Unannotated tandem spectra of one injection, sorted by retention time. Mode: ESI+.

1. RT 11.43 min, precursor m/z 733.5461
202.122; 90
392.281; 129
393.279; 106
430.229; 94
563.509; 112
591.532; 267
592.527; 93
730.502; 95
731.478; 185
733.541; 1000

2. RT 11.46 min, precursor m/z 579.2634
420.231; 72
421.234; 63
477.259; 72
492.205; 81
503.243; 368
504.246; 139
507.276; 110
535.271; 221
577.379; 76
579.258; 1000

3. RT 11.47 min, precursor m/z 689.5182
149.132; 97
233.021; 82
390.245; 120
391.339; 76
461.283; 77
504.254; 78
549.487; 109
686.460; 111
687.460; 186
689.517; 1000

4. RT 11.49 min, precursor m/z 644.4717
143.088; 241
151.110; 154
338.339; 136
358.226; 149
372.236; 663
373.241; 203
390.247; 461
626.452; 134
642.462; 141
644.471; 1000

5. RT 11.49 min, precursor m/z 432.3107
98.061; 213
126.054; 397
154.026; 78
154.085; 94
155.092; 64
176.069; 124
334.313; 79
388.240; 69
397.259; 76
432.309; 1000

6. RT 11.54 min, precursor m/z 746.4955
202.120; 310
285.182; 164
366.240; 138
396.252; 181
490.260; 1000
491.265; 440
492.261; 125
603.533; 115
744.486; 841
746.485; 270

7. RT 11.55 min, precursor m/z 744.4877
202.121; 408
285.183; 210
396.252; 148
490.259; 1000
491.261; 227
492.258; 108
740.525; 310
741.527; 236
742.528; 137
744.484; 793

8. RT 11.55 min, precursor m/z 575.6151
109.102; 321
151.146; 276
181.199; 281
291.302; 279
296.093; 845
557.602; 1000
558.601; 510
572.394; 321
573.419; 737
575.614; 566

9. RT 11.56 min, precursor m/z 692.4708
372.239; 161
390.245; 1000
391.249; 157
392.244; 91
551.505; 88
689.383; 85
689.507; 125
690.370; 96
690.520; 115
692.468; 284

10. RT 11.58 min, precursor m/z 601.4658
126.061; 90
145.086; 95
165.123; 91
325.124; 114
364.181; 97
561.286; 104
582.417; 88
599.267; 221
599.409; 293
601.462; 1000

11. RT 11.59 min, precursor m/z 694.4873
119.085; 109
358.219; 85
372.237; 295
390.247; 1000
391.248; 239
551.508; 92
691.402; 96
691.472; 94
692.473; 278
694.482; 495

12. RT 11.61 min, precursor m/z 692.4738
280.265; 122
372.238; 167
390.247; 1000
408.206; 143
498.340; 186
520.331; 192
689.447; 122
689.512; 198
690.528; 132
692.471; 696

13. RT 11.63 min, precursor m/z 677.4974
207.101; 69
280.098; 68
358.228; 53
465.334; 61
565.290; 70
576.498; 74
674.453; 68
674.580; 66
675.461; 134
677.495; 1000

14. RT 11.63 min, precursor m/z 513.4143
255.237; 41
511.251; 50
511.357; 263
511.447; 43
513.410; 1000

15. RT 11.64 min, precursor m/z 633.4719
97.010; 81
138.103; 78
206.022; 81
206.122; 90
390.246; 98
423.292; 102
630.455; 184
631.408; 114
631.448; 473
633.467; 1000

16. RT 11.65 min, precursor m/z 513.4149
158.063; 34
234.076; 30
274.974; 30
510.262; 36
511.239; 29
511.269; 61
511.357; 211
513.412; 1000

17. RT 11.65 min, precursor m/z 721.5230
284.298; 87
542.512; 118
577.518; 185
578.516; 100
579.521; 77
717.563; 89
718.542; 145
719.468; 79
719.541; 97
721.519; 1000

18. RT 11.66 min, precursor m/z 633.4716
277.194; 54
351.304; 54
358.213; 100
369.318; 57
372.231; 89
407.245; 62
600.430; 57
630.446; 85
631.438; 117
633.468; 1000

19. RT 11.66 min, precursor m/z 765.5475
283.112; 83
418.276; 88
445.120; 68
490.265; 75
669.235; 68
762.456; 80
762.597; 79
763.474; 115
763.592; 78
765.544; 1000

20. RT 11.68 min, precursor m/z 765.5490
164.096; 60
168.055; 60
323.110; 82
337.203; 64
490.263; 59
762.496; 138
762.598; 61
763.460; 73
763.517; 59
765.547; 1000

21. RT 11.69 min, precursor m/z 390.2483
105.070; 412
106.071; 52
116.108; 38
122.095; 153
134.959; 37
149.023; 181
154.085; 74
167.030; 49
388.222; 60
388.356; 1000

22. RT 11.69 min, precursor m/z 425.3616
259.141; 46
337.336; 36
395.378; 44
411.368; 39
423.190; 39
425.359; 1000

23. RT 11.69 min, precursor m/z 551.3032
422.207; 59
422.244; 67
435.221; 106
450.243; 71
451.235; 60
477.265; 80
523.308; 175
524.260; 67
524.310; 75
551.298; 1000

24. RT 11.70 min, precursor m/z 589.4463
151.105; 37
156.075; 52
293.123; 28
332.214; 30
352.256; 49
463.300; 48
481.278; 27
503.243; 25
573.489; 30
589.445; 1000

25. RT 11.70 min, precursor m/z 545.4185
274.153; 73
289.168; 55
293.137; 54
447.299; 51
508.334; 56
510.486; 69
519.426; 65
542.363; 49
543.390; 83
545.418; 1000

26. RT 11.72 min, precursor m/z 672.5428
82.028; 402
390.248; 854
391.258; 555
402.209; 415
529.366; 390
572.472; 451
575.500; 713
577.520; 512
628.495; 402
672.543; 1000

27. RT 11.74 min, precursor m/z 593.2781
420.232; 61
503.245; 517
504.248; 184
505.247; 55
549.285; 174
550.291; 57
565.280; 68
590.446; 115
591.386; 127
593.275; 1000

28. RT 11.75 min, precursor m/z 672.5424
173.131; 519
390.243; 741
391.252; 519
529.376; 867
577.521; 626
656.504; 601
669.323; 468
669.455; 475
670.462; 494
672.541; 1000

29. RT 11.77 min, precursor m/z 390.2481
105.069; 394
106.074; 91
122.098; 107
149.023; 279
167.032; 94
284.293; 74
372.227; 85
375.147; 75
388.357; 1000
390.243; 151

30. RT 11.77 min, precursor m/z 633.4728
155.065; 22
171.064; 21
230.114; 20
243.122; 20
381.184; 21
422.223; 24
507.329; 33
631.427; 28
631.500; 24
633.468; 1000

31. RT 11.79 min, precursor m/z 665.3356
390.244; 221
412.229; 156
473.231; 157
559.268; 1000
560.271; 527
577.281; 207
587.264; 222
619.293; 323
620.288; 161
665.332; 818

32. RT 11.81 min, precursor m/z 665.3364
459.220; 127
549.285; 211
559.270; 669
560.273; 292
587.261; 155
588.271; 121
619.291; 295
620.296; 183
663.453; 128
665.330; 1000

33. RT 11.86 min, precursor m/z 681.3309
503.244; 226
504.246; 103
549.283; 232
550.288; 136
593.275; 872
594.279; 374
635.282; 120
677.494; 254
678.499; 210
681.328; 1000

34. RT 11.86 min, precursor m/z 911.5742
415.175; 102
471.238; 48
527.300; 125
657.344; 189
658.353; 47
675.352; 69
693.356; 49
749.423; 153
749.526; 125
911.571; 1000

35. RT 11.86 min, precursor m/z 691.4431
205.086; 294
233.075; 179
251.090; 465
252.094; 198
253.090; 129
390.241; 159
519.289; 160
688.470; 222
689.499; 275
691.441; 1000

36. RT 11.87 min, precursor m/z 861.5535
219.175; 254
415.174; 907
416.177; 369
471.235; 570
527.301; 1000
528.299; 289
637.296; 442
693.368; 686
694.365; 261
749.420; 327

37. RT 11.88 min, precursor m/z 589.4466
111.042; 27
142.059; 41
147.115; 22
156.075; 42
199.091; 24
463.304; 58
586.480; 23
587.414; 33
587.467; 71
589.444; 1000

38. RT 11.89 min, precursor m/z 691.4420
205.084; 186
233.078; 194
251.093; 351
269.103; 84
519.296; 81
520.300; 67
632.417; 67
688.471; 112
689.487; 138
691.437; 1000

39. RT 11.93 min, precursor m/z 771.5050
195.005; 208
332.144; 163
335.168; 155
366.130; 176
400.241; 146
493.276; 316
493.331; 148
767.512; 157
769.523; 229
771.502; 1000

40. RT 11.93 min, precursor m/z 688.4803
187.075; 318
205.084; 551
233.079; 385
251.090; 965
269.102; 1000
519.295; 311
571.397; 294
631.415; 479
686.464; 404
688.477; 798

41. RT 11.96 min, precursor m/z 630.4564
232.096; 463
358.224; 754
372.240; 597
376.231; 1000
390.243; 955
391.246; 679
485.342; 612
486.352; 478
627.422; 567
628.453; 739

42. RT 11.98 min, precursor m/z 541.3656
180.137; 193
199.091; 317
272.075; 267
289.219; 193
330.231; 213
538.314; 190
539.265; 377
539.419; 323
539.506; 267
541.363; 1000

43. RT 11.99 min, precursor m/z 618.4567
194.099; 69
222.094; 75
247.130; 74
359.218; 77
372.239; 186
390.244; 1000
391.251; 204
392.248; 71
415.828; 71
616.457; 67

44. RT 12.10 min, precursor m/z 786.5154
300.153; 120
328.154; 78
346.169; 197
347.171; 95
364.178; 72
721.483; 84
726.489; 157
727.526; 78
784.528; 76
786.512; 1000

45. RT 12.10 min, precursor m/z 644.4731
117.068; 45
358.219; 96
359.224; 68
372.237; 69
390.246; 1000
391.248; 228
392.246; 90
549.484; 66
642.457; 54
644.469; 51

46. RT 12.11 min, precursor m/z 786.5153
195.006; 85
254.153; 137
273.154; 83
300.158; 127
318.175; 135
346.164; 202
347.171; 86
614.363; 87
726.493; 208
786.511; 1000

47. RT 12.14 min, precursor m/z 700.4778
228.138; 134
266.284; 172
285.298; 119
320.145; 309
508.514; 166
526.519; 255
528.329; 232
529.338; 159
640.458; 165
700.475; 1000

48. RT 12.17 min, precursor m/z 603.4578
105.071; 142
119.088; 125
207.063; 181
433.253; 137
490.316; 201
493.274; 215
600.427; 201
601.401; 126
601.460; 222
603.459; 1000

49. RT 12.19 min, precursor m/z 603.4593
179.070; 78
321.126; 74
434.286; 64
490.310; 61
493.273; 86
530.389; 58
600.429; 211
601.423; 108
601.460; 209
603.457; 1000

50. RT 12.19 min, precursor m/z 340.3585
95.084; 62
303.308; 46
338.339; 160
340.356; 1000

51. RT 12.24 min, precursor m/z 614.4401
372.173; 103
372.233; 98
390.189; 147
390.246; 530
391.246; 93
446.242; 84
502.311; 202
503.324; 96
565.268; 80
614.441; 1000

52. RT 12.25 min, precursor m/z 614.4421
202.130; 88
358.219; 83
372.184; 59
390.184; 247
390.244; 307
407.230; 51
502.313; 334
503.312; 146
504.299; 63
614.439; 1000

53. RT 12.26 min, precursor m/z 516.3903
181.051; 114
281.789; 158
289.180; 103
405.400; 122
407.256; 130
469.358; 163
497.463; 136
514.407; 304
516.383; 1000

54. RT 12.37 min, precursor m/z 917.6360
261.119; 95
333.093; 87
351.109; 185
746.500; 94
789.986; 101
857.606; 143
858.608; 84
859.619; 60
914.655; 101
917.630; 1000

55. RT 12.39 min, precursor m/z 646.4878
97.011; 82
358.220; 130
372.235; 207
373.236; 128
374.230; 53
390.246; 1000
391.250; 275
392.244; 72
628.478; 68
646.486; 440

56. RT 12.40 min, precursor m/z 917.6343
333.093; 122
351.109; 131
789.983; 149
802.545; 76
805.507; 79
857.607; 102
914.578; 81
914.637; 117
915.654; 145
917.633; 1000

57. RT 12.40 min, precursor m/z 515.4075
127.110; 80
193.121; 496
194.124; 110
197.145; 61
237.109; 450
238.109; 101
241.226; 62
512.483; 70
513.420; 78
515.403; 1000

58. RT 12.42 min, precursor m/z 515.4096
193.062; 21
193.120; 733
194.123; 115
237.110; 482
238.114; 96
368.291; 22
472.420; 21
513.333; 19
513.432; 22
515.407; 1000

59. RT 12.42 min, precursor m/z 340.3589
102.089; 56
107.090; 36
130.123; 30
144.137; 56
256.274; 30
321.310; 23
338.339; 104
340.356; 1000

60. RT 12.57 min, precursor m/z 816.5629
215.104; 150
280.096; 288
283.106; 183
293.168; 178
305.103; 200
323.108; 471
756.539; 163
759.493; 205
814.560; 576
816.562; 1000

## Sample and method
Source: Cyanobacteria
MS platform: maXis
Preparation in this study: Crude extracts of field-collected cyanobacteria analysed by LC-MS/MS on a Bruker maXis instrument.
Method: maXis LC-MS/MS
Material: field-collected marine cyanobacteria crude extract
Project: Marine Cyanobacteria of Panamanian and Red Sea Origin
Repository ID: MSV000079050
